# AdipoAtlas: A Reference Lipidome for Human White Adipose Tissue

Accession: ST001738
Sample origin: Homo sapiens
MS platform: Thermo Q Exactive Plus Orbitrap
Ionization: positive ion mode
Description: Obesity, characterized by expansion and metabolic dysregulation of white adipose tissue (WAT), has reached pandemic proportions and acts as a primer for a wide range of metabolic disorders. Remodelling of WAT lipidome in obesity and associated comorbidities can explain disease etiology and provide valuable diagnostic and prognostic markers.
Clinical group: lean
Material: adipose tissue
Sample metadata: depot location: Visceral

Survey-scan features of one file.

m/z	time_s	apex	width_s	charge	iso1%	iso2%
211.013	427	1.1e6	54	1	5	-
474.291	427	6.3e5	21	1	15	-
531.818	427	3.1e5	28	-	-	-
398.202	428	2.4e5	5	-	-	-
153.114	428	3.1e5	3	-	-	-
559.367	429	8.5e5	25	3	59	-
222.005	430	1.2e6	44	-	-	-
183.062	430	1.1e6	46	-	-	-
790.559	430	3.8e5	8	-	-	-
553.702	430	2.5e5	11	-	-	-
822.036	430	2.5e5	13	-	-	-
297.991	430	3.0e5	44	-	-	-
553.339	431	5.7e5	7	-	-	-
542.809	431	5.3e5	29	-	-	-
214.085	431	5.4e5	15	-	-	-
176.023	432	7.0e5	45	-	-	-
821.535	432	2.3e5	18	-	-	-
184.145	432	6.1e5	52	-	-	-
545.286	432	3.5e5	14	2	53	-
553.840	432	3.5e5	5	-	-	-
543.310	432	3.0e5	23	-	-	-
554.036	432	2.7e5	11	-	-	-
166.084	433	4.2e5	6	-	-	-
523.273	433	2.6e5	22	-	-	-
541.835	433	2.4e5	25	-	-	-
474.255	434	3.4e5	6	-	-	-
518.819	435	1.7e6	44	2	38	-
166.052	435	4.2e5	54	-	-	-
170.129	436	4.1e5	47	-	-	-
583.052	436	3.7e5	15	3	85	-
807.519	438	7.6e5	18	1	36	-
346.713	438	3.3e5	7	2	36	-
165.051	438	2.8e6	28	-	-	-
180.979	438	2.4e6	23	-	-	-
335.102	438	7.2e5	6	1	14	18
544.358	438	6.5e5	18	1	16	-
357.092	438	5.0e5	6	1	16	-
509.313	438	2.7e5	6	2	47	-
189.074	438	2.6e5	37	-	-	-
545.026	439	2.4e5	18	-	-	-
342.213	439	2.6e6	6	1	16	-
335.110	439	1.8e6	6	1	12	7
541.334	439	8.5e5	43	-	-	-
808.021	439	6.1e5	17	-	-	-
376.729	439	3.9e5	6	2	47	-
544.692	440	5.2e5	18	-	-	-
235.913	441	2.7e5	21	-	-	-
597.728	441	2.5e5	35	-	-	-
398.202	442	4.0e5	11	-	-	-
233.915	442	2.9e5	21	-	-	-
678.471	442	2.3e5	7	-	-	-
433.296	443	2.7e5	6	2	64	-
418.739	443	2.7e5	13	-	-	-
676.455	443	2.3e5	10	1	38	-
165.051	447	2.7e6	22	-	-	-
573.708	447	9.6e5	27	3	82	-
852.047	447	5.2e5	14	1	21	-
200.997	447	2.9e6	15	-	-	-
568.377	447	2.8e5	16	-	-	-
212.074	448	1.6e6	82	-	-	-
837.682	448	2.3e6	7	1	52	14
650.440	448	9.8e5	7	1	34	8
177.055	448	6.1e5	67	-	-	-
801.685	448	5.3e5	8	-	-	-
851.545	448	4.8e5	11	1	53	-
853.656	448	3.8e5	9	1	55	-
427.328	449	1.0e6	8	2	49	-
533.341	449	3.8e5	7	-	-	-
475.307	449	3.2e5	7	2	53	-
153.114	449	2.9e5	5	-	-	-
874.060	450	2.9e5	12	-	-	-
787.669	452	1.4e6	8	1	52	-
496.806	452	4.2e5	20	2	44	-
790.688	453	1.6e6	10	1	26	-
803.701	453	6.2e5	10	1	49	-
564.822	453	4.3e5	19	2	52	-
759.638	453	3.0e5	7	-	-	-
818.720	454	5.1e5	9	1	27	-
414.320	454	2.3e5	8	2	61	-
214.095	455	4.2e5	17	-	-	-
540.499	455	2.3e5	7	1	45	-
761.653	456	2.7e6	8	1	50	11
200.997	456	2.3e6	6	-	-	-
817.717	456	9.1e5	9	-	-	-
598.062	456	3.1e5	32	-	-	-
442.229	456	3.1e5	6	1	20	-
775.669	456	2.6e5	8	1	45	-
588.718	457	5.7e5	39	-	-	-
184.073	457	2.7e5	8	-	-	-
851.641	459	1.0e6	11	1	45	-
755.604	459	6.5e5	7	1	42	-
214.084	459	5.4e5	13	-	-	-
559.702	459	3.3e5	15	-	-	-
538.484	459	2.3e5	7	-	-	-
575.351	459	2.3e5	9	-	-	-
833.650	459	2.2e6	7	1	51	-
425.312	459	1.2e6	7	-	-	-
559.033	459	7.3e5	13	3	76	-
825.685	459	6.3e5	8	1	66	-
839.700	459	5.8e5	11	1	64	-
731.607	459	4.9e5	10	1	47	-
849.625	459	3.8e5	7	1	57	-
829.532	460	5.9e5	15	2	83	-
831.651	460	3.0e5	4	2	90	-
563.848	460	2.7e5	26	-	-	-
849.682	460	2.5e5	7	-	-	-
425.813	461	4.7e5	8	-	-	-
911.653	461	3.1e5	8	1	46	-
841.716	461	8.7e5	11	1	60	22
873.557	461	3.3e5	17	-	-	-
827.700	462	2.4e6	11	-	-	-
719.606	462	5.9e5	6	1	42	-
435.306	462	4.6e5	11	2	62	-
797.653	463	5.7e5	9	-	-	-
214.095	463	5.0e5	16	-	-	-
821.650	463	4.5e5	11	1	53	-
828.703	463	1.4e6	10	-	-	-
418.331	463	6.9e5	8	2	49	-
372.272	463	5.5e5	8	-	-	-
832.657	463	4.8e5	9	2	106	-
778.610	464	2.8e5	6	2	91	-
743.546	464	2.6e5	7	1	42	-
708.600	465	4.6e5	8	-	-	-
419.311	465	3.0e5	8	2	50	-
392.786	465	2.8e5	7	-	-	-
181.029	465	2.6e6	3	-	-	-
798.656	465	3.5e5	8	-	-	-
372.774	465	2.6e5	6	-	-	-
807.635	466	8.1e5	9	1	53	-
588.384	466	6.7e5	37	-	-	-
412.304	466	6.5e5	7	2	46	-
589.052	466	3.4e5	19	-	-	-
398.742	466	2.9e5	4	-	-	-
727.572	466	1.7e6	9	1	44	11
783.638	466	1.1e6	8	1	55	-
181.029	467	2.9e6	4	-	-	-
199.189	467	9.5e5	100	-	-	-
691.575	467	3.2e5	6	1	43	-
819.650	467	2.5e5	6	2	100	-
200.997	468	1.7e6	4	-	-	-
344.192	468	4.6e5	7	-	-	-
413.312	470	1.1e6	8	-	-	-
159.970	470	1.0e6	3	-	-	-
420.319	470	3.6e5	10	-	-	-
425.836	470	3.2e5	7	-	-	-
779.603	470	3.1e5	4	1	55	-
737.641	471	1.4e6	6	-	-	-
677.559	471	1.3e6	7	1	43	11
837.683	471	1.2e6	10	1	51	15
831.695	471	1.0e6	8	-	-	-
829.716	471	9.0e5	9	1	52	12
388.801	471	8.9e5	7	2	45	-
771.638	471	6.4e5	9	1	52	-
427.328	471	4.9e5	10	-	-	-
824.669	471	4.4e5	12	1	36	-
434.327	471	4.2e5	3	-	-	-
419.809	471	3.5e5	6	-	-	-
795.634	471	3.3e5	8	1	61	-
398.288	471	2.6e5	6	-	-	-
447.841	471	2.5e5	7	-	-	-
158.973	472	7.5e5	7	-	-	-
825.624	472	3.7e5	8	-	-	-
603.728	472	3.0e5	9	-	-	-
497.320	472	2.6e5	5	-	-	-
583.052	472	2.5e5	12	-	-	-
440.752	472	2.3e5	9	2	60	-
781.619	472	1.8e6	7	1	41	-
810.654	472	1.4e6	10	-	-	-
790.678	472	1.2e6	9	1	16	-
823.666	472	8.1e5	11	-	-	-
413.813	472	5.8e5	7	2	33	-
818.709	472	5.7e5	11	-	-	-
433.825	472	5.0e5	6	-	-	-
832.698	472	4.7e5	8	1	25	-
427.829	472	2.8e5	9	-	-	-
411.820	472	2.7e5	6	2	44	-
797.594	472	2.3e5	6	-	-	-
200.997	473	2.0e6	8	-	-	-
165.051	473	1.9e6	4	-	-	-
399.296	473	7.9e5	7	2	62	-
804.693	473	3.5e5	9	-	-	-
743.606	473	3.4e5	5	1	43	-
778.610	473	3.0e5	12	-	-	-
212.074	474	1.5e6	16	-	-	-
300.301	474	4.3e5	7	-	-	-
159.970	474	1.2e6	9	-	-	-
734.616	474	7.9e5	7	1	14	-
214.084	474	6.1e5	5	-	-	-
518.819	474	5.2e5	11	-	-	-
751.572	474	5.1e5	5	1	50	-
555.354	474	3.0e5	5	2	43	-
583.386	474	3.0e5	8	-	-	-
612.737	474	2.9e5	3	-	-	-
769.561	474	2.8e5	7	1	57	-
456.405	474	2.8e5	6	1	28	-
341.181	475	1.5e6	6	1	21	-
385.280	475	8.8e5	5	2	50	-
385.144	475	3.7e5	5	-	-	-
384.272	475	3.3e5	5	-	-	-
397.805	475	2.3e5	4	2	53	-
753.588	475	2.2e6	6	1	44	-
363.163	475	2.1e6	5	1	16	-
573.708	475	5.6e5	20	-	-	-
214.085	475	4.7e5	12	-	-	-
750.579	475	2.3e5	3	2	84	-
442.228	476	6.5e5	15	1	21	-
386.238	476	6.4e5	5	1	19	-
454.389	476	6.0e5	6	1	30	-
379.137	476	5.3e5	6	1	13	-
715.575	476	4.3e5	6	1	36	-
779.112	476	3.5e5	6	-	-	-
405.794	476	3.4e5	6	2	54	-
739.572	476	3.1e5	7	-	-	-
736.564	476	3.1e5	7	2	100	-
764.594	476	2.9e5	7	2	109	-
612.402	476	2.3e5	11	-	-	-
703.607	476	6.5e5	2	-	-	-
448.342	476	4.6e5	5	1	26	-
518.317	477	9.7e5	23	1	20	-
574.042	477	6.4e5	14	3	54	-
852.046	477	3.6e5	6	-	-	-
755.593	477	2.5e5	7	-	-	-
175.891	478	7.5e5	3	-	-	-
603.394	478	5.9e5	3	-	-	-
724.544	478	3.5e5	9	-	-	-
802.547	478	2.6e5	10	-	-	-
575.843	478	2.4e5	12	-	-	-
741.530	479	1.6e6	12	-	-	-
714.560	479	5.1e5	7	2	99	-
401.266	479	4.2e5	8	-	-	-
170.027	479	2.4e5	18	-	-	-
726.057	480	2.6e5	9	-	-	-
391.778	480	2.1e6	9	2	41	-
722.548	480	1.9e6	7	2	94	-
175.891	480	8.6e5	5	2	12	-
400.764	480	7.6e5	9	-	-	-
732.037	480	5.3e5	7	2	81	-
723.540	480	4.7e5	10	-	-	-
1074.334	480	4.5e5	6	1	41	-
176.142	480	3.6e5	7	-	-	-
763.550	480	2.8e5	8	-	-	-
721.540	480	2.7e5	7	2	104	-
402.263	480	2.3e5	5	2	44	-
383.789	481	1.1e6	10	2	61	-
159.970	481	1.0e6	2	-	-	-
1074.835	481	2.6e5	5	2	70	-
214.095	481	4.4e5	14	-	-	-
370.257	481	4.3e5	9	2	59	-
731.534	481	3.4e5	6	-	-	-
164.128	482	8.1e5	13	-	-	-
574.377	482	3.5e5	4	-	-	-
1073.832	482	2.8e5	8	-	-	-
401.762	482	2.7e5	8	-	-	-
230.186	482	2.3e5	6	-	-	-
428.374	483	2.4e6	5	1	28	-
603.059	483	5.6e5	27	-	-	-
801.543	483	5.6e5	9	-	-	-
764.051	483	2.6e5	6	-	-	-
687.544	483	2.4e5	6	1	53	-
711.541	483	7.3e5	7	1	42	-
742.535	483	6.5e5	11	1	17	-
851.545	483	4.6e5	15	-	-	-
709.033	483	4.1e5	5	-	-	-
895.571	483	2.7e5	9	2	90	-
357.249	484	5.0e5	7	2	58	-
486.255	484	3.5e5	6	-	-	-
165.051	485	2.1e6	10	-	-	-
200.997	485	2.0e6	5	-	-	-
697.526	485	1.9e6	7	1	36	9
673.528	485	8.1e5	7	1	42	-
721.586	485	8.1e5	6	1	46	15
678.553	485	5.2e5	5	-	-	-
636.497	485	4.0e5	7	1	51	-
708.532	485	3.2e5	7	-	-	-
563.347	485	9.2e5	14	-	-	-
377.762	485	4.5e5	4	2	50	-
214.085	486	4.7e5	9	-	-	-
210.059	487	8.7e5	111	-	-	-
661.528	487	5.7e5	6	1	37	-
713.500	487	3.2e5	7	1	31	-
508.377	487	2.0e6	6	1	27	5
159.970	487	1.3e6	12	-	-	-
414.358	487	3.7e5	6	1	35	-
427.327	487	2.6e5	15	-	-	-
424.342	488	2.2e6	6	1	26	-
212.074	488	1.5e6	22	-	-	-
745.480	488	2.3e5	7	-	-	-
262.982	488	4.1e5	71	-	-	-
695.019	488	3.6e5	6	-	-	-
694.517	488	2.4e5	6	1	50	-
719.570	489	2.4e6	7	1	50	7
165.051	489	2.2e6	4	-	-	-
180.978	489	1.1e6	10	-	-	-
685.468	489	1.0e6	7	1	43	-
363.747	489	8.9e5	7	2	46	-
568.340	489	5.6e5	6	-	-	-
550.387	489	3.9e5	7	1	26	-
355.758	489	3.7e5	7	2	51	-
372.733	489	2.3e5	6	-	-	-
343.233	490	1.1e6	7	2	48	-
214.095	490	4.8e5	17	-	-	-
585.861	490	3.9e5	13	2	55	-
717.554	490	3.4e5	6	1	42	-
401.346	491	2.5e6	6	-	-	-
598.062	491	2.3e5	9	-	-	-
585.360	492	1.2e6	48	1	18	-
741.551	492	2.3e5	8	-	-	-
566.322	493	6.0e5	5	-	-	-
837.682	493	5.8e5	20	1	60	17
760.586	493	3.5e5	30	-	-	-
402.349	493	3.5e5	5	-	-	-
873.558	493	2.3e5	20	1	55	-
200.997	493	2.2e6	8	-	-	-
214.084	493	5.1e5	12	-	-	-
494.361	493	4.6e5	5	1	30	-
586.835	494	2.7e5	17	-	-	-
398.327	494	2.2e6	7	1	25	-
562.328	496	3.0e5	7	1	24	-
546.354	496	1.7e6	7	1	33	7
528.394	496	1.5e6	6	-	-	-
502.327	496	1.3e6	6	1	28	-
518.302	496	4.7e5	6	1	21	-
386.327	496	3.6e5	6	1	20	-
506.325	496	3.1e5	26	-	-	-
388.218	498	4.3e5	7	1	17	-
280.655	498	2.4e5	6	2	28	-
588.384	498	6.4e5	17	3	80	-
284.177	498	3.4e5	7	2	25	-
170.129	498	2.5e5	24	-	-	-
200.997	499	2.2e6	12	-	-	-
370.295	499	1.5e6	6	1	22	-
540.331	499	1.3e6	23	-	-	-
567.356	499	8.1e5	6	1	24	-
560.312	499	4.2e5	7	-	-	-
510.356	499	4.6e5	6	1	32	-
552.403	499	4.3e5	5	1	37	-
180.979	500	1.3e6	9	-	-	-
159.970	500	1.3e6	26	1	6	-
158.973	500	9.2e5	21	-	-	-
540.832	500	7.8e5	20	2	38	-
214.085	500	5.7e5	8	-	-	-
573.375	501	2.9e5	6	-	-	-
608.848	501	2.5e5	12	2	71	-
372.311	502	2.3e6	6	1	22	-
577.367	502	2.8e5	7	2	64	-
558.296	502	3.2e5	6	1	26	-
165.051	503	2.5e6	22	-	-	-
568.340	503	2.4e6	6	1	34	5
550.387	503	1.9e6	6	1	27	4
486.255	503	1.6e6	8	1	22	-
180.979	503	1.2e6	4	-	-	-
542.322	503	1.0e6	6	1	29	-
572.371	503	8.2e5	6	-	-	-
222.005	503	4.8e5	106	-	-	-
607.874	503	4.3e5	47	2	44	-
590.322	503	4.1e5	5	-	-	-
534.296	503	1.2e6	5	1	27	7
491.210	503	5.4e5	7	1	23	-
538.387	503	2.9e5	6	1	33	-
594.308	503	2.7e5	5	1	28	-
618.403	503	2.4e5	23	-	-	-
368.280	504	3.8e5	6	-	-	-
570.356	505	9.1e5	6	1	38	-
582.296	505	7.1e5	5	1	29	-
214.095	505	4.6e5	8	-	-	-
566.322	505	2.7e6	5	1	32	-
618.069	505	3.7e5	9	-	-	-
214.084	506	5.1e5	8	-	-	-
162.969	506	4.5e5	166	-	-	-
290.668	506	3.6e5	6	-	-	-
612.403	506	2.4e5	6	3	83	-
158.973	507	7.9e5	10	-	-	-
291.647	507	3.2e5	6	2	36	-
200.997	507	2.3e6	3	-	-	-
562.327	507	1.3e6	5	1	26	7
548.372	507	1.2e6	6	1	29	-
430.265	507	8.2e5	6	-	-	-
617.734	507	4.2e5	17	-	-	-
1069.717	507	3.6e5	3	-	-	-
622.339	507	3.3e5	7	1	31	-
536.371	507	2.3e5	4	-	-	-
407.189	508	2.0e6	6	1	17	-
494.324	508	1.8e6	5	1	23	-
385.207	508	5.6e5	6	-	-	-
423.163	508	4.1e5	6	-	-	-
281.663	508	2.5e5	4	-	-	-
545.859	508	3.4e5	5	-	-	-
1067.702	508	3.4e5	6	1	55	-
429.171	509	4.7e5	6	1	16	-
1074.745	509	6.1e5	6	1	47	-
482.324	510	1.1e6	6	1	23	-
1072.730	510	7.3e5	5	1	77	-
550.375	510	6.3e5	7	-	-	-
1079.774	510	6.2e5	5	1	53	22
627.368	510	6.0e5	7	1	39	-
293.182	510	4.8e5	7	2	43	-
542.337	510	3.1e5	6	-	-	-
620.324	510	3.0e5	7	1	52	-
561.316	510	2.9e5	6	-	-	-
511.390	510	2.7e5	5	1	34	-
